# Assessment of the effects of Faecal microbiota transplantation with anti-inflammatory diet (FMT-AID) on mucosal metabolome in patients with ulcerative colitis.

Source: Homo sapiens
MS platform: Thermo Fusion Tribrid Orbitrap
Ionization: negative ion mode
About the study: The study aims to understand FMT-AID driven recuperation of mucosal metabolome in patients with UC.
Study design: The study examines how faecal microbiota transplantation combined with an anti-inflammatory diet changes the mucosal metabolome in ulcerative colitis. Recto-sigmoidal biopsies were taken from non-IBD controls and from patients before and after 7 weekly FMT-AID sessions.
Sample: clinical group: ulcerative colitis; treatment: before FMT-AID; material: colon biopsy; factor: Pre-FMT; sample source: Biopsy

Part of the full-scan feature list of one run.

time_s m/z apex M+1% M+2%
477 236.026 6.9e3 - -
479 348.130 2.2e4 - -
479 159.030 1.4e4 - -
479 263.114 1.3e4 - -
479 258.021 1.2e4 - -
479 359.135 1.1e4 - -
479 257.097 1.1e4 - -
481 91.013 4.4e4 - -
481 209.990 2.7e4 - -
481 502.252 2.3e4 - -
481 175.098 2.2e4 - -
481 347.125 1.9e4 - -
481 218.963 8.6e3 - -
481 329.101 7.6e3 - -
481 137.036 7.0e3 - -
483 127.076 7.2e4 - -
483 229.108 1.5e4 - -
483 169.014 1.4e4 - -
483 387.120 1.4e4 - -
483 485.153 1.0e4 - -
483 261.036 9.3e3 - -
484 227.093 6.7e4 - -
484 166.999 3.5e4 - -
484 239.054 3.3e4 27 -
484 168.030 3.0e4 - -
484 269.103 2.0e4 - -
484 258.098 1.0e4 - -
484 180.016 8.8e3 - -
484 178.957 7.8e3 - -
484 291.063 6.2e3 - -
486 177.056 2.2e4 - -
486 325.538 1.3e4 - -
486 173.539 1.3e4 - -
486 441.123 1.2e4 - -
486 224.020 1.1e4 - -
488 91.002 3.7e4 - -
488 217.108 3.1e4 - -
488 468.247 1.3e4 - -
488 345.109 1.1e4 - -
488 190.051 8.6e3 - -
488 247.065 6.6e3 - -
488 215.093 6.5e3 - -
490 261.134 7.3e4 - -
490 387.166 6.7e4 - -
490 659.786 6.3e4 62 -
490 396.051 2.5e4 - -
490 385.151 1.5e4 - -
490 377.136 1.1e4 - -
490 303.138 8.8e3 - -
490 828.399 7.9e3 - -
490 153.056 7.5e3 - -
490 429.086 6.3e3 - -
491 487.241 3.9e4 - -
491 343.154 3.4e4 - -
491 369.218 2.2e4 - -
491 254.054 1.5e4 - -
493 91.013 4.4e4 - -
493 373.141 3.4e4 - -
493 156.103 2.9e4 - -
493 112.999 1.6e4 - -
493 416.199 1.4e4 - -
493 335.162 1.0e4 - -
493 242.176 7.7e3 - -
495 655.368 5.2e4 - -
495 649.770 1.9e4 48 -
495 203.499 9.9e3 - -
495 268.080 9.7e3 - -
495 211.055 9.3e3 - -
495 183.103 8.9e3 - -
495 332.154 8.7e3 - -
495 307.167 8.4e3 - -
495 221.030 8.0e3 - -
495 68.996 6.9e3 - -
495 112.040 6.6e3 - -
497 317.114 4.5e4 20 -
497 204.957 2.0e4 - -
497 273.125 1.2e4 - -
497 228.124 1.1e4 - -
497 297.036 1.1e4 - -
497 198.041 1.0e4 - -
497 251.031 1.0e4 - -
497 341.124 8.8e3 - -
497 307.891 6.9e3 - -
497 100.935 6.5e3 - -
499 189.113 5.7e4 - -
499 266.036 3.4e4 - -
499 319.130 2.6e4 - -
499 305.151 1.8e4 - -
499 589.304 1.7e4 - -
499 210.041 8.3e3 - -
499 174.960 7.8e3 - -
499 531.148 7.3e3 - -
500 359.135 6.2e4 - -
500 193.051 5.3e4 - -
500 194.906 2.8e4 - -
500 313.129 2.6e4 - -
500 183.005 1.3e4 - -
500 149.061 1.1e4 - -
500 228.997 9.1e3 - -
500 167.108 7.9e3 - -
